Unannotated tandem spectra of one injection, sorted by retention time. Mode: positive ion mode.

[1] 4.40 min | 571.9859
strong (>30%): 571.9818 133.0860 144.0777
medium (5-30%): 89.0596 177.1112 166.0901 188.1030 102.0683 570.3133 124.0812

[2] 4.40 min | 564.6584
strong (>30%): 133.0860 177.1130 166.0908 144.0774 89.0598 155.0989
medium (5-30%): 102.0675 188.1027 124.0812 232.1296

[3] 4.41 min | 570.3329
strong (>30%): 133.0867 89.0603 166.0904 177.1113 144.0771 188.1046
medium (5-30%): 221.1373 146.0945 232.1278 102.0664

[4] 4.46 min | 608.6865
strong (>30%): 133.0865 177.1130
medium (5-30%): 124.0806 89.0596 166.0891 221.1379 146.0946 144.0770 155.1002 188.1037

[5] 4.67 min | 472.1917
strong (>30%): 347.1065
medium (5-30%): 348.1115 345.1448 349.1092 166.0884 180.1048 329.0911 180.0528 207.0309 346.1414

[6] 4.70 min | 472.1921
strong (>30%): 300.1472 207.0940 328.1528
medium (5-30%): 178.0790 285.1373 271.1330 347.1075 208.0951 141.0518 346.1549

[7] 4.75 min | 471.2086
strong (>30%): 300.1478 328.1520 446.2070 207.0939
medium (5-30%): 271.1347 346.1535 141.0522 374.1607 456.1973 428.1965

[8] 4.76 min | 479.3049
strong (>30%): 380.3315 238.1246 398.3438 268.1331 381.3351
medium (5-30%): 399.3447 479.2985 210.0934 382.3405 239.1244

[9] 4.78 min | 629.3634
strong (>30%): 531.3948 329.1476
medium (5-30%): 532.3909 202.0848 533.3992 325.1491 549.4023 195.1004 175.1149 204.0617

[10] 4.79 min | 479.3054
strong (>30%): 380.3331 398.3460 381.3361
medium (5-30%): 268.1337 238.1223 382.3457 104.1091 182.0949 243.0931 211.1158

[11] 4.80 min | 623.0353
strong (>30%): 623.0313 540.0056 477.9894
medium (5-30%): 558.0165 393.9708 455.9877 475.9919 415.9739 541.0049 331.9531

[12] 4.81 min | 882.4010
strong (>30%): 664.7842 665.2877 635.7701 665.7861 636.2711
medium (5-30%): 666.2878 636.7723 474.2114 359.1058 637.2781

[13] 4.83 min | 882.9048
strong (>30%): 664.7842 665.2847 665.7894 635.7737
medium (5-30%): 636.2744 666.2913 636.7750 359.0967 147.0903
weak (<5%): 637.2667

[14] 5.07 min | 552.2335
strong (>30%): 413.2373 493.1946 395.2276 549.4002 511.2014
medium (5-30%): 431.2492 414.2433 550.4053 396.2289 494.1953

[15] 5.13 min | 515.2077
strong (>30%): 395.2557 142.9387 396.2613
medium (5-30%): 417.2398 397.2673 435.2448 515.2057
weak (<5%): 237.1193 243.0253 197.0808

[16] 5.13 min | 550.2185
strong (>30%): 527.2009 447.2418 509.1876 528.2006 429.2324
medium (5-30%): 493.1891 411.2233 448.2505 545.2131 413.2331

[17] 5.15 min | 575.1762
strong (>30%): 164.9207
medium (5-30%): 395.2581 142.9410 165.9179 138.0951 197.0808 539.1861 396.2535
weak (<5%): 397.2643 573.3413

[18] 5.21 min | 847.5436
strong (>30%): 357.2793
medium (5-30%): 358.2820 339.2677 373.2742 375.2903
weak (<5%): 275.2005 340.2745 355.2624 321.2581 356.2688

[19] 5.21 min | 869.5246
strong (>30%): 397.2727 398.2776
medium (5-30%): 495.2396 379.2628
weak (<5%): 237.1129 395.2535 380.2667 251.0867 496.2422

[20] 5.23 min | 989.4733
strong (>30%): 517.2195 518.2224
medium (5-30%): 515.2041 516.2120 495.2388 358.2842 357.2771 397.2746 535.2355
weak (<5%): 891.5085

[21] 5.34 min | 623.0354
strong (>30%): 623.0337 540.0048
medium (5-30%): 558.0151 477.9894 393.9716 455.9861 475.9926 415.9703 413.9764 331.9537

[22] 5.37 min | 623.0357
strong (>30%): 540.0070 623.0325 558.0146 477.9893
medium (5-30%): 475.9919 455.9857 413.9751 393.9718 331.9544 541.0066

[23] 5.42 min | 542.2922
strong (>30%): 162.1126
medium (5-30%): 163.1153 483.2154 381.1873
weak (<5%): 484.2209 103.0400 339.1700 382.1899

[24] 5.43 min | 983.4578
strong (>30%): 885.4866 397.2727 886.4857 517.2215
medium (5-30%): 398.2780 887.4930 909.5104 529.2142 888.4904 511.1990

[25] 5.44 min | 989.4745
strong (>30%): 517.2211 909.5136
medium (5-30%): 518.2243 397.2689 535.2309 910.5182 398.2736 911.5116 519.2160 887.4870

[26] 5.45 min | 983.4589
strong (>30%): 885.4852 397.2716 886.4886 517.2234 909.5181
medium (5-30%): 398.2719 495.2408 511.2025 535.2309 413.2485

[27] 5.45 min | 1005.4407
strong (>30%): 631.1522
medium (5-30%): 632.1594 262.8884 633.1500 1005.4438 397.2744 637.1763 517.2244 533.1924 909.5500

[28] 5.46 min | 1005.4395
strong (>30%): 631.1519
medium (5-30%): 632.1553 633.1444 1005.4437 637.1727 533.1843 517.2276 397.2726 123.0815 262.8884

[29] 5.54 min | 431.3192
strong (>30%): 207.0919 180.0812
medium (5-30%): 235.0972 190.0673 206.0827 178.0787 208.0953 289.1329 153.0705 192.0732

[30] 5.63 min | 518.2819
strong (>30%): 449.2591 431.2470 467.2690 413.2365 395.2257
medium (5-30%): 432.2477 142.9412 414.2350 468.2679 469.2759

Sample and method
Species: Homo sapiens
Instrument: maXis
Clinical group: Crohn's disease
Material: feces
Data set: IBD 200 Human Fecal and Serum Samples 020520
Repository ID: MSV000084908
